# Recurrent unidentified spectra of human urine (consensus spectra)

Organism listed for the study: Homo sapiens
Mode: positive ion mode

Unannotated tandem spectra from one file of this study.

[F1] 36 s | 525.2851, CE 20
132.0769, 10000
263.1463, 7021
154.0588, 2981
406.1323, 375
170.0329, 353
136.0483, 331
160.0371, 237
176.0112, 216
295.9907, 160
138.0552, 128
176.0410, 120
192.0150, 113

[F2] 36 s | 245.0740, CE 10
245.0741, 10000
129.0661, 681
227.1141, 131
132.0766, 112
125.0320, 55

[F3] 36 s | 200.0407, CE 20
200.0408, 10000
62.9820, 106
117.9878, 66

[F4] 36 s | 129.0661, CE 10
129.0660, 10000
83.0606, 4424

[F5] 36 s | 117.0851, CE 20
117.0853, 10000
89.0904, 455
75.0635, 136

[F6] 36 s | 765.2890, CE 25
132.0769, 10000
243.0975, 647
90.0551, 394
203.1505, 388
313.0863, 227
442.0941, 166

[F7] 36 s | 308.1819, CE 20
114.0665, 10000

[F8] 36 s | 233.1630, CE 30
117.0850, 10000
125.0712, 121

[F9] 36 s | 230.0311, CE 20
230.0307, 10000
212.0899, 384
169.9860, 340
140.0685, 176
184.1081, 125
184.0572, 89

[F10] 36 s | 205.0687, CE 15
205.0688, 10000
146.0817, 130
130.0868, 112
128.0711, 79
130.1232, 71
60.0811, 68
144.9927, 56

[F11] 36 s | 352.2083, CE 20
114.0665, 10000
239.0142, 107
231.0438, 101

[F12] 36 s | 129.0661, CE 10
129.0661, 10000
83.0606, 4604
